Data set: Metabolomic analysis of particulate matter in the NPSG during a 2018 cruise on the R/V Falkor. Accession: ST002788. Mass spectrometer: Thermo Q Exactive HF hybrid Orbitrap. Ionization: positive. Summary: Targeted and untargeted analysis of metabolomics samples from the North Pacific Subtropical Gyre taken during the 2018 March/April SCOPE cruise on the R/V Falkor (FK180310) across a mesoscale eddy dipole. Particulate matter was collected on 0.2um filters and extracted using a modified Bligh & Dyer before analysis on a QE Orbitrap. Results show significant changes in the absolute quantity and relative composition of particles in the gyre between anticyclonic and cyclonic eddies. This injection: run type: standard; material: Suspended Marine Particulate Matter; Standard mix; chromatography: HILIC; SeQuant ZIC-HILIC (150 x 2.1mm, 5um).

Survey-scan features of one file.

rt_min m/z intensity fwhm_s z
9.10 144.066 8.0e4 27 -
9.10 277.089 6.3e4 11 -
9.10 153.075 5.7e4 12 -
9.10 143.011 5.6e4 17 -
9.10 294.917 5.2e4 21 -
9.10 145.049 4.9e4 6 -
9.11 313.053 2.2e5 13 1
9.11 191.074 1.8e5 13 -
9.11 223.064 6.1e4 9 -
9.11 151.098 5.0e4 4 -
9.11 178.123 4.9e4 20 -
9.13 358.169 6.9e4 15 -
9.13 244.018 6.7e4 34 -
9.13 97.029 5.0e4 8 -
9.13 246.906 4.4e4 8 -
9.14 145.061 2.1e5 17 -
9.14 262.950 7.1e4 59 -
9.14 119.090 4.6e4 5 -
9.16 213.112 5.5e4 6 -
9.16 138.103 5.0e4 21 -
9.17 294.925 5.0e4 12 -
9.19 100.040 6.4e4 17 -
9.20 74.531 4.9e4 8 -
9.22 158.154 5.0e4 18 -
9.22 201.112 4.5e4 4 -
9.23 157.939 8.1e4 53 -
9.23 169.134 4.5e4 10 -
9.25 134.081 2.9e5 17 -
9.25 136.062 4.6e4 13 -
9.26 259.129 2.5e5 13 -
9.28 242.003 5.1e4 12 -
9.28 276.050 4.6e4 6 -
9.30 200.962 1.5e5 47 -
9.30 131.082 4.4e4 9 -
9.31 199.014 6.3e4 33 -
9.31 246.906 4.7e4 6 -
9.31 168.102 4.4e4 13 -
9.36 209.981 1.4e5 31 -
9.36 261.036 5.1e4 8 -
9.36 263.228 5.0e4 7 -
9.37 161.033 7.6e4 60 -
9.37 295.928 6.1e4 32 -
9.37 386.850 6.0e4 32 -
9.39 165.058 1.5e5 12 -
9.39 294.885 1.3e5 48 -
9.39 299.909 8.3e4 35 -
9.39 313.883 7.6e4 37 -
9.39 306.118 5.1e4 13 -
9.40 151.042 1.6e5 14 -
9.40 279.903 6.6e4 33 -
9.40 176.092 6.3e4 16 -
9.40 353.909 5.5e4 21 -
9.40 170.951 4.1e4 10 -
9.42 277.953 2.9e5 51 -
9.42 183.984 2.4e5 32 -
9.42 301.906 1.8e5 30 -
9.42 103.051 1.7e5 29 -
9.42 72.081 1.5e5 14 -
9.42 292.888 8.7e4 48 -
9.42 339.048 7.7e4 16 -
9.42 294.925 7.5e4 20 -
9.42 108.081 4.2e4 11 -
9.43 660.064 1.0e5 17 -
9.45 198.965 1.8e5 51 -
9.45 710.071 1.5e5 19 -
9.45 250.907 1.3e5 45 -
9.45 289.041 6.3e4 21 -
9.45 118.123 5.9e4 23 -
9.45 136.087 4.2e4 5 -
9.46 293.923 2.9e5 37 -
9.46 209.987 2.1e5 43 -
9.46 501.054 2.0e5 17 -
9.46 552.060 2.0e5 15 -
9.46 211.984 1.6e5 35 -
9.46 303.903 1.3e5 26 -
9.46 716.025 5.5e4 27 -
9.46 252.940 5.5e4 27 -
9.46 397.044 4.6e4 13 -
9.46 251.956 4.4e4 19 -
9.48 275.956 2.5e5 47 -
9.48 497.060 2.0e5 18 -
9.48 170.010 1.8e5 34 -
9.48 195.076 1.4e5 12 -
9.48 238.923 9.4e4 47 -
9.48 718.022 5.7e4 25 -
9.48 147.113 5.5e4 19 -
9.48 70.066 5.4e4 54 -
9.48 93.041 5.2e4 39 -
9.48 305.900 5.2e4 19 -
9.48 656.069 5.2e4 11 -
9.48 244.018 4.5e4 5 -
9.48 250.900 4.5e4 19 -
9.49 159.076 3.0e5 15 -
9.49 391.053 2.8e5 19 -
9.49 174.988 2.2e5 34 -
9.49 189.076 2.0e5 24 -
9.49 181.037 1.6e5 18 -
9.49 263.932 1.4e5 35 -
9.49 174.995 1.4e5 32 -
9.49 450.048 1.3e5 17 -
9.49 248.903 9.2e4 36 -
9.49 128.983 8.3e4 31 -
9.49 182.970 7.7e4 26 -
9.49 723.052 7.4e4 16 -
9.49 230.047 7.1e4 16 -
9.49 88.064 6.9e4 17 -
9.49 337.051 6.6e4 7 -
9.49 254.937 5.4e4 31 -
9.49 158.975 5.4e4 28 -
9.49 71.038 4.6e4 12 -
9.49 479.772 4.2e4 26 -
9.51 206.102 2.5e5 13 -
9.51 499.057 2.3e5 18 -
9.51 265.929 2.2e5 35 1
9.51 85.029 2.1e5 14 -
9.51 292.927 2.1e5 34 -
9.51 553.059 2.0e5 16 -
9.51 554.057 1.8e5 16 1
9.51 217.964 1.1e5 57 -
9.51 344.042 1.0e5 18 -
9.51 550.063 9.7e4 18 -
9.51 658.067 9.7e4 17 -
9.51 605.063 8.2e4 19 -
9.51 184.968 7.9e4 28 -
9.51 221.957 7.3e4 32 -
9.51 607.061 6.6e4 20 -
9.51 295.920 5.9e4 11 -
9.51 253.953 5.3e4 33 -
9.51 241.930 4.8e4 26 -
9.51 378.212 4.4e4 6 -
9.53 200.007 2.6e5 44 -
9.53 168.954 2.1e5 30 -
9.53 181.986 2.1e5 28 -
9.53 383.852 1.6e5 37 -
9.53 172.007 1.6e5 31 -
9.53 385.849 1.6e5 34 -
9.53 442.060 1.5e5 21 -
9.53 219.960 1.4e5 42 -
9.53 170.958 1.3e5 46 -
9.53 389.056 1.3e5 16 -
9.53 503.051 1.1e5 16 -
9.53 185.981 1.1e5 29 -
9.53 387.846 1.1e5 36 -
9.53 293.931 1.1e5 37 -
9.53 105.055 9.4e4 12 -
9.53 238.129 7.4e4 9 -
9.53 130.980 7.0e4 33 -
9.53 232.044 6.8e4 23 -
9.53 254.901 6.5e4 42 -
9.53 169.072 6.0e4 12 -
9.53 200.002 5.8e4 17 -
9.53 603.067 5.8e4 6 -
9.53 720.019 5.2e4 23 -
9.53 275.909 5.2e4 18 -
9.53 600.020 4.6e4 10 -
9.53 341.045 4.1e4 6 -
9.54 158.981 2.9e5 46 -
9.54 393.050 2.6e5 19 -
9.54 721.055 2.3e5 20 -
9.54 283.050 1.9e5 18 -
9.54 287.044 1.9e5 19 -
9.54 234.929 1.5e5 53 1
9.54 395.047 1.5e5 20 -
9.54 551.062 1.4e5 13 -
9.54 266.914 1.3e5 35 -
9.54 404.571 1.3e5 17 2
9.54 166.053 1.0e5 14 -
9.54 156.033 8.7e4 21 -
9.54 315.880 6.4e4 32 -
9.54 128.071 5.6e4 11 -
9.54 133.968 5.5e4 21 -
9.54 236.987 5.3e4 19 -
9.54 113.071 5.0e4 4 -
9.54 186.971 4.7e4 14 -
9.56 288.933 2.6e5 33 -
9.56 808.134 9.3e4 16 -
9.56 277.906 8.5e4 37 -
9.56 264.916 8.3e4 29 -
9.56 662.060 8.2e4 20 -
9.56 495.063 7.9e4 18 -
9.56 278.954 7.7e4 43 -
9.56 269.924 6.9e4 17 -
9.56 265.136 6.8e4 20 -
9.56 115.123 6.8e4 19 -
9.56 176.992 5.4e4 28 -
9.56 425.083 4.6e4 6 -
9.57 236.926 2.0e5 51 1
9.57 117.955 1.4e5 32 -
9.57 279.950 1.3e5 48 -
9.57 111.039 1.3e5 24 -
9.57 189.028 1.2e5 9 -
9.57 232.154 4.7e4 17 -
9.59 116.118 2.0e5 14 -
9.59 210.123 7.2e4 14 -
9.59 117.055 5.0e4 12 -
9.60 266.160 2.5e5 13 -
9.60 127.073 5.5e4 23 -
9.60 191.025 4.5e4 6 -
9.62 268.910 7.5e4 37 -
9.62 211.094 6.2e4 9 -
9.62 96.045 5.7e4 23 -
9.62 157.987 4.8e4 16 -
9.63 185.031 2.3e5 59 -
9.63 117.991 2.1e5 63 -
9.63 168.961 2.0e5 45 -
9.63 252.904 1.5e5 42 -
9.63 296.882 8.5e4 52 -
9.63 381.855 7.4e4 30 -
9.63 159.936 6.7e4 52 -
9.63 384.853 6.6e4 33 -
9.65 144.007 8.5e4 60 -
9.65 194.077 7.4e4 12 -
9.65 397.826 5.6e4 17 -
9.65 158.118 5.3e4 12 -
9.66 246.906 5.0e4 7 -
9.68 190.144 4.4e4 8 -
9.70 185.034 1.2e5 30 -
9.70 100.113 7.6e4 54 -
9.73 60.058 4.8e4 35 -
9.74 130.098 5.5e4 17 -
9.74 186.112 4.6e4 24 -
9.74 335.943 4.2e4 7 -
9.76 220.118 2.1e5 12 -
9.76 290.143 1.4e5 14 -
9.76 276.950 9.4e4 16 -
9.76 163.012 6.3e4 57 -
9.76 353.909 5.1e4 9 -
9.76 107.016 4.8e4 9 -
9.77 234.974 1.4e5 51 1
9.77 479.081 1.2e5 19 -
9.77 274.953 1.0e5 16 -
9.77 232.941 8.0e4 23 -
9.77 129.066 6.3e4 16 -
9.77 294.917 5.7e4 16 -
9.79 145.001 2.1e5 64 -
9.79 202.992 1.7e5 18 -
9.79 261.984 1.5e5 60 -
9.79 241.025 1.4e5 16 -
9.79 94.066 1.0e5 27 -
9.79 173.948 6.3e4 11 -
9.80 242.987 2.6e5 17 1
9.80 217.008 2.2e5 16 1
9.80 256.988 2.0e5 16 -
9.80 247.058 1.9e5 11 -
9.80 258.984 1.4e5 13 -
9.80 286.977 1.3e5 17 -
9.80 175.981 1.1e5 9 -
9.80 216.972 1.0e5 14 -
9.80 119.988 9.1e4 63 -
9.80 260.953 8.9e4 15 -
9.80 177.978 6.7e4 15 -
9.80 234.938 6.6e4 22 -
9.80 317.134 6.0e4 15 -
9.80 183.160 5.8e4 26 -
9.80 202.040 5.4e4 35 -
9.80 241.004 5.4e4 32 -
9.80 162.015 5.3e4 51 -
9.80 114.055 5.1e4 14 -
9.80 310.310 4.6e4 8 -
9.80 202.108 4.5e4 15 -
9.80 98.985 4.1e4 5 -
9.82 157.970 1.7e5 18 -
9.82 159.968 1.1e5 14 -
9.82 189.123 8.5e4 12 -
9.82 215.164 5.9e4 8 -
9.82 269.027 4.8e4 7 -
9.82 131.070 4.5e4 11 -
9.82 136.022 4.3e4 8 -
9.82 119.090 4.2e4 10 -
9.83 288.974 9.6e4 18 -
9.83 136.112 5.4e4 18 -
9.83 111.067 4.3e4 17 -
9.83 121.065 4.3e4 13 -
9.85 214.975 2.5e5 13 -
9.85 165.064 1.3e5 9 -
9.85 98.061 1.3e5 16 -
9.85 255.159 5.5e4 14 -
9.86 242.051 1.2e5 10 -
9.86 299.076 1.2e5 6 -
9.86 212.103 1.1e5 12 -
9.86 170.093 1.1e5 15 -
9.86 127.075 1.0e5 23 -
9.86 139.972 8.1e4 11 -
9.86 306.118 8.0e4 12 -
9.86 362.217 7.2e4 142 -
9.86 216.086 5.6e4 42 -
9.86 172.116 4.6e4 22 -
9.86 168.113 4.3e4 8 -
9.88 144.066 9.2e4 12 -
9.88 288.181 5.1e4 27 -
9.88 74.033 4.5e4 9 -
9.91 191.074 2.4e5 14 -
9.91 450.077 1.2e5 12 1
9.91 416.978 5.2e4 5 -
9.91 327.001 4.2e4 7 -
9.92 304.125 2.0e5 10 -
9.92 175.108 1.2e5 12 -
9.92 186.160 1.0e5 45 -
9.92 247.129 9.5e4 15 -
9.92 118.123 5.8e4 24 -
9.94 242.127 7.0e4 12 -
9.94 306.191 7.0e4 82 -
9.94 81.070 5.8e4 26 -
9.94 135.081 5.3e4 15 -
9.94 163.098 5.0e4 18 -
9.94 179.037 4.7e4 6 -
9.94 232.155 4.4e4 26 -
9.94 167.062 4.2e4 9 -
9.95 292.175 8.4e4 53 -
9.95 179.054 7.3e4 4 -
9.95 126.103 7.2e4 55 -
9.95 152.057 6.9e4 22 -
9.95 112.051 5.7e4 37 -
9.95 129.091 4.9e4 17 -
9.95 195.077 4.9e4 4 -
9.95 395.008 4.5e4 7 -
9.97 131.118 1.8e5 163 -
9.97 151.075 4.9e4 11 -
9.97 73.029 4.8e4 6 -
9.97 121.570 4.6e4 6 -
9.98 217.107 8.7e4 59 -
9.98 95.049 7.0e4 18 -
9.98 215.164 6.0e4 11 -
9.98 280.002 5.8e4 23 -
9.98 105.104 5.3e4 12 -
9.98 246.170 5.1e4 14 -
10.00 227.053 2.0e5 10 -
10.00 309.041 1.8e5 68 -
10.00 127.076 1.1e5 57 -
10.00 349.073 1.0e5 11 -
10.00 264.144 9.1e4 26 -
10.00 278.141 8.9e4 13 -
10.00 188.092 7.4e4 13 -
10.00 229.144 7.0e4 40 -
10.00 290.048 5.4e4 11 -
10.00 370.047 5.3e4 4 -
10.00 139.123 5.2e4 76 -
10.00 153.076 4.6e4 22 -
10.01 165.064 1.7e5 9 -
10.01 356.118 1.6e5 9 -
10.01 155.070 1.1e5 88 -
10.01 243.123 8.5e4 76 -
10.01 500.949 8.4e4 137 -
10.01 348.202 6.5e4 136 -
10.01 276.181 6.5e4 26 -
10.01 393.063 6.0e4 12 -
10.01 257.138 5.9e4 9 -
10.01 136.087 5.9e4 16 -
10.01 105.954 5.8e4 12 -
10.01 284.044 5.4e4 6 -
10.01 141.000 5.4e4 8 -
10.01 139.050 4.6e4 30 -
10.03 367.094 2.6e5 48 -
10.03 105.055 1.5e5 13 -
10.03 439.995 1.1e5 136 -
10.03 128.071 9.4e4 22 -
10.03 151.112 7.1e4 48 -
10.03 60.058 6.5e4 22 -
10.03 255.123 5.6e4 7 -
10.03 480.940 5.3e4 20 -
10.04 120.066 2.7e5 17 -
10.04 172.097 5.3e4 13 -
10.04 244.154 4.8e4 13 -
10.06 394.007 1.1e5 43 -
10.06 187.097 7.9e4 87 -
10.06 239.128 6.9e4 135 -
10.06 112.087 5.6e4 18 -
10.07 115.557 1.1e5 32 -
10.07 227.301 6.3e4 36 -
10.07 151.123 4.7e4 12 -
10.09 95.546 1.3e5 166 -
10.09 123.007 8.6e4 135 -
10.09 101.108 8.3e4 73 -
10.09 182.045 7.5e4 14 -
10.09 376.233 5.8e4 15 -
10.09 260.149 5.8e4 37 -
10.09 183.160 5.0e4 20 -
10.09 163.075 4.6e4 26 -
10.09 202.180 4.3e4 12 -
10.10 181.078 2.2e5 10 -
10.10 158.081 1.7e5 13 -
10.10 192.087 1.6e5 10 -
10.10 236.113 8.9e4 13 -
10.10 276.144 8.2e4 32 -
10.10 173.081 8.0e4 18 -
10.10 191.103 7.9e4 10 -
10.10 169.050 5.7e4 40 -
10.10 289.984 4.7e4 6 -
10.12 438.998 1.1e5 137 -
10.12 191.092 8.8e4 14 -
10.12 218.003 5.9e4 37 -
10.12 149.082 4.9e4 9 -
10.13 392.228 7.3e4 61 -
10.13 140.082 6.8e4 32 -
10.13 310.988 6.7e4 107 -
10.13 201.112 6.3e4 39 -
10.13 74.033 6.0e4 19 -
10.13 354.939 4.9e4 15 -
10.13 123.964 4.4e4 13 -
10.14 180.073 2.4e5 11 -
